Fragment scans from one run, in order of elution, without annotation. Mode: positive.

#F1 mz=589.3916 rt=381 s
(545.3634,100%)
(589.3906,83%)
(545.8655,61%)
(546.3655,26%)
(586.3708,12%)
(519.2551,10%)
(586.0406,8%)
(546.8724,7%)
(587.5512,7%)
(586.7092,5%)
(547.3635,3%)
(587.3817,2%)
(585.8652,2%)

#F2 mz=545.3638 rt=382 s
(545.3636,100%)
(524.3404,1%)
(524.8416,1%)
(157.0959,1%)

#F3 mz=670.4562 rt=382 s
(670.4558,100%)
(640.4310,1%)

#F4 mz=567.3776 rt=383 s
(567.3766,100%)
(556.3517,3%)
(546.3531,2%)
(546.8526,2%)
(214.9470,1%)
(545.3687,1%)
(564.6098,1%)
(556.8542,1%)
(282.2628,1%)
(310.2976,1%)
(230.0948,1%)
(104.9613,1%)

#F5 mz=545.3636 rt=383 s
(545.3634,100%)
(524.3399,1%)
(524.8414,1%)

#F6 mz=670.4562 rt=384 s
(670.4557,100%)
(669.4443,2%)
(669.9482,1%)

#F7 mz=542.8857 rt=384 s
(524.3397,100%)
(524.8413,64%)
(525.3433,21%)
(157.0965,21%)
(540.5290,7%)
(115.0443,7%)
(371.2294,7%)
(99.0471,7%)
(104.9590,6%)
(186.9726,6%)
(525.8480,6%)
(215.1431,5%)

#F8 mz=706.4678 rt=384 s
(670.4553,100%)
(670.9571,69%)
(706.4672,59%)
(671.4593,30%)
(671.9598,9%)
(704.4730,4%)
(704.7546,4%)
(537.4828,2%)
(669.4509,2%)

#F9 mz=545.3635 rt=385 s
(545.3632,100%)
(524.3403,1%)
(524.8410,1%)

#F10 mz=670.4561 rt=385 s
(670.4556,100%)
(640.4282,1%)

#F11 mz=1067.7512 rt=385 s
(1067.7501,100%)
(1065.7330,1%)

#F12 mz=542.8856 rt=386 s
(524.3386,100%)
(524.8400,67%)
(525.3471,16%)
(157.0948,14%)
(540.5327,7%)
(104.9586,7%)
(99.0458,7%)
(525.8430,5%)
(228.9637,5%)

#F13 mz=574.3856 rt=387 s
(574.3854,100%)
(545.3624,7%)
(545.8649,3%)
(211.1226,1%)
(223.1357,1%)
(553.8615,1%)
(251.1328,1%)
(553.3604,1%)
(571.3684,1%)
(546.3669,1%)
(157.0951,1%)
(571.6970,1%)

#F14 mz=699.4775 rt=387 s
(699.4774,100%)
(670.4559,17%)
(670.9575,9%)
(671.4593,2%)
(669.4449,2%)
(669.9451,1%)
(662.4396,1%)
(662.9415,1%)
(175.1093,1%)
(524.4745,1%)
(671.9611,1%)
(696.0840,1%)
(665.4137,1%)

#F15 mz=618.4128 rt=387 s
(618.4119,100%)
(540.0051,21%)
(574.3837,21%)
(574.8867,16%)
(615.5814,10%)
(477.9860,8%)
(558.0132,7%)
(575.3850,7%)
(545.3636,7%)
(545.8625,5%)
(616.5820,5%)
(614.8829,4%)
(455.9806,3%)
(415.9658,3%)
(615.3931,3%)
(475.9885,3%)
(413.9674,3%)
(393.9643,2%)
(541.0051,2%)
(575.8895,2%)
(457.9786,2%)
(331.9425,2%)
(597.3925,1%)
(546.3708,1%)
(478.9907,1%)
(287.9360,1%)
(616.0663,1%)
(478.9670,1%)

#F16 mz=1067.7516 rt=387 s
(1067.7501,100%)
(1065.7330,4%)
(228.9679,1%)
(753.4720,1%)

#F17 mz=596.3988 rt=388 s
(596.3983,100%)
(310.2966,2%)
(228.9623,2%)
(585.3770,2%)
(575.3773,1%)
(157.0954,1%)
(214.9475,1%)
(575.8777,1%)
(585.8791,1%)
(327.3268,1%)
(309.3128,1%)
(519.2581,1%)
(574.3862,1%)

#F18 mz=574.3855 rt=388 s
(574.3853,100%)
(553.3600,2%)
(553.8647,1%)
(545.3615,1%)

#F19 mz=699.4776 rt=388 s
(699.4774,100%)
(670.4548,3%)
(670.9563,2%)
(669.4473,1%)
(669.9506,1%)
(671.4655,1%)

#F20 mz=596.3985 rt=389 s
(596.3979,100%)
(228.9666,1%)
(575.3770,1%)
(585.3824,1%)
(310.2997,1%)
(519.2592,1%)
(327.3267,1%)
(576.3828,1%)
(214.9472,1%)
(585.8795,1%)
(157.0975,1%)
(311.3000,1%)

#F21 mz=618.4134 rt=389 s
(574.3857,100%)
(618.4120,82%)
(574.8881,64%)
(540.0034,32%)
(575.3885,27%)
(615.5779,15%)
(477.9851,12%)
(558.0157,10%)
(616.5785,8%)
(575.8890,7%)
(475.9872,6%)
(455.9794,5%)
(393.9589,5%)
(415.9679,4%)
(576.3882,3%)
(413.9722,3%)
(615.3937,3%)
(596.3930,3%)
(615.7346,2%)
(331.9411,2%)
(541.0103,2%)

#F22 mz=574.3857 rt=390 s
(574.3856,100%)
(553.3610,1%)
(553.8622,1%)

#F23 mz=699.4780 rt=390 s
(699.4776,100%)
(670.4559,1%)
(669.4466,1%)

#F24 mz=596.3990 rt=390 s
(596.3990,100%)
(585.3763,2%)
(575.3741,2%)
(585.8829,2%)
(228.9662,2%)
(310.2970,1%)
(214.9480,1%)
(327.3254,1%)
(574.8885,1%)
(574.3900,1%)
(519.2582,1%)
(157.0954,1%)
(295.1439,1%)

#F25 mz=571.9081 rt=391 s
(553.3616,100%)
(553.8624,67%)
(157.0960,32%)
(568.8863,21%)
(554.3678,19%)
(569.3888,14%)
(99.0461,9%)
(115.0431,7%)
(568.3854,6%)
(251.1319,6%)
(429.2743,6%)
(214.9480,5%)
(567.0328,5%)

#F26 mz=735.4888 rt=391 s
(699.4773,100%)
(699.9782,80%)
(735.4882,73%)
(700.4816,32%)
(700.9820,9%)
(733.4930,7%)
(701.4870,2%)
(194.9805,2%)

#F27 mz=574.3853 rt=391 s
(574.3849,100%)
(553.3613,1%)
(553.8640,1%)

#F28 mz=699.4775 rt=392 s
(699.4772,100%)
(669.4475,1%)

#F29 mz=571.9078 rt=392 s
(553.3597,100%)
(553.8629,58%)
(157.0964,27%)
(554.3651,13%)
(568.8823,9%)
(554.8647,7%)
(183.1259,6%)
(99.0460,6%)
(223.1379,6%)
(353.2194,5%)

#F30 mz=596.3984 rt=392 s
(596.3976,100%)
(585.3743,7%)
(585.8791,4%)
(310.2949,4%)
(576.3729,2%)
(574.3857,2%)
(519.2560,2%)
(228.9632,2%)
(214.9486,2%)
(586.3757,2%)
(157.0958,2%)
(576.0330,2%)
(327.3279,2%)
(575.3653,2%)
(295.1302,1%)
(575.8752,1%)
(311.3004,1%)
(309.3209,1%)
(593.0193,1%)
(99.0460,1%)
(576.7080,1%)
(104.9620,1%)
(593.3587,1%)
(268.9781,1%)
(586.8890,1%)
(574.8889,1%)

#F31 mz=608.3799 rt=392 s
(574.3846,100%)
(574.8871,69%)
(575.3884,28%)
(575.8897,10%)
(605.7214,4%)
(605.4019,4%)

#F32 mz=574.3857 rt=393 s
(574.3853,100%)
(553.3622,1%)
(553.8613,1%)

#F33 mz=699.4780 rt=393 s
(699.4776,100%)
(669.4472,1%)
(669.9492,1%)

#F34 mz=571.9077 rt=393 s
(553.3608,100%)
(553.8657,61%)
(554.3667,22%)
(157.0961,20%)
(99.0444,9%)
(223.1355,9%)
(371.2305,8%)
(251.1306,8%)
(214.9457,7%)
(353.2234,5%)

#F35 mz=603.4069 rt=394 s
(603.4069,100%)
(574.3854,19%)
(574.8870,9%)
(575.3878,2%)
(601.0628,1%)
(582.3824,1%)
(600.7271,1%)
(519.2606,1%)
(157.0951,1%)
(582.8876,1%)
(575.8890,1%)
(601.4006,1%)

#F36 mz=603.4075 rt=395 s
(603.4072,100%)
(574.3850,7%)
(574.8861,3%)
(582.3820,1%)
(600.7265,1%)
(519.2560,1%)
(601.0583,1%)
(575.3916,1%)
(582.8886,1%)
(601.3953,1%)
(157.0956,1%)

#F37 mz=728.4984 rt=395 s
(728.4983,100%)
(699.4793,16%)
(699.9803,11%)
(685.4380,4%)
(700.4792,4%)
(194.9813,2%)
(698.4697,2%)
(686.4406,2%)
(574.3832,2%)
(574.8832,1%)
(691.4590,1%)
(698.9695,1%)
(700.9828,1%)
(691.9612,1%)
(725.4453,1%)
(537.4851,1%)
(117.0590,1%)
(575.3898,1%)
(175.1087,1%)
(725.1083,1%)

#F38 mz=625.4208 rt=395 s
(622.0288,100%)
(625.4199,67%)
(623.0320,23%)
(540.0051,9%)
(477.9846,4%)
(558.0147,3%)

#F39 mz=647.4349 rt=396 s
(647.4346,100%)
(603.4064,33%)
(603.9089,25%)
(604.4105,12%)
(645.0851,7%)
(574.3836,5%)
(644.7513,5%)
(645.4200,4%)
(619.4233,3%)
(604.9120,2%)
(574.8839,2%)
(244.1113,1%)
(614.3953,1%)
(644.4092,1%)
(645.7532,1%)
(575.3936,1%)
(614.8955,1%)
(645.4885,1%)
(624.7474,1%)
(626.9058,1%)
(644.0726,1%)
(625.4033,1%)
(626.4120,1%)
(628.6460,1%)
(625.0724,1%)
(643.8974,1%)
(619.9456,1%)
(620.4232,1%)

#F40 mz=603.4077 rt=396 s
(603.4071,100%)
(582.3837,1%)
(582.8837,1%)
(600.7266,1%)
(574.3847,1%)
(601.0605,1%)

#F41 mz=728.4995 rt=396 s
(728.4993,100%)
(699.4756,3%)
(699.9781,2%)
(685.4366,2%)
(698.4682,1%)
(194.9807,1%)
(686.4435,1%)
(700.4847,1%)
(117.0597,1%)
(603.4075,1%)

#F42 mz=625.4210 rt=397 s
(622.0283,100%)
(625.4205,82%)
(623.0312,21%)
(540.0039,9%)
(558.0131,3%)
(477.9821,3%)

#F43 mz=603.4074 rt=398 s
(603.4071,100%)
(582.3829,1%)
(582.8851,1%)
(157.0959,1%)

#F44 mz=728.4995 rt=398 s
(728.4991,100%)
(685.4378,1%)
(699.4745,1%)
(698.4720,1%)
(686.4384,1%)
(699.9766,1%)
(175.1080,1%)
(194.9809,1%)

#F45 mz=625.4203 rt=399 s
(622.0294,100%)
(625.4203,85%)
(623.0315,24%)
(540.0038,11%)
(558.0164,4%)
(477.9854,4%)
(393.9614,2%)
(455.9811,2%)

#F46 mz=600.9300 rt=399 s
(582.3842,100%)
(582.8844,63%)
(157.0965,48%)
(598.3978,42%)
(597.9105,29%)
(583.3858,24%)
(598.9003,21%)
(597.4096,18%)
(99.0460,17%)
(519.2585,16%)
(429.2766,13%)
(215.1444,11%)
(599.3989,9%)
(371.2310,8%)
(158.1002,7%)

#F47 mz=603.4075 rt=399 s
(603.4069,100%)
(582.3843,1%)
(582.8841,1%)

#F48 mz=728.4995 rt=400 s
(728.4989,100%)
(685.4398,1%)
(698.4709,1%)
(698.9740,1%)

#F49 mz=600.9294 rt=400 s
(582.3836,100%)
(582.8863,71%)
(157.0957,48%)
(598.4000,27%)
(583.3870,25%)
(597.9072,22%)
(519.2553,22%)
(598.9040,15%)
(99.0462,14%)
(115.0434,13%)
(597.4044,12%)
(371.2311,10%)
(599.4024,9%)
(215.1429,9%)
(429.2767,9%)
(487.3193,9%)

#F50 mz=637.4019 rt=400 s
(603.4059,100%)
(603.9087,73%)
(604.4101,35%)
(604.9112,9%)
(633.9336,6%)
(634.4294,3%)
(635.0806,3%)
(634.7504,3%)
(635.4203,2%)
(605.4124,2%)

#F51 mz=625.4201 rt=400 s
(622.0286,100%)
(625.4196,34%)
(623.0312,25%)
(540.0040,11%)
(477.9838,3%)
(614.3987,3%)
(558.0143,3%)
(393.9609,2%)

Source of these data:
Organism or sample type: Paenibacillus
Acquired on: impact HD
Study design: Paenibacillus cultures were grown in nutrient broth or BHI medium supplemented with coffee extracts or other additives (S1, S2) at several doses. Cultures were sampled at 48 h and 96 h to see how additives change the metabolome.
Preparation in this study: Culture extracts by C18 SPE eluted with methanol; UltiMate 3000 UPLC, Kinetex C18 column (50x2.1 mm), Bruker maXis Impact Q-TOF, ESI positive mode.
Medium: BHI
Material: bacterial culture extract
Time: 48 h
Dataset: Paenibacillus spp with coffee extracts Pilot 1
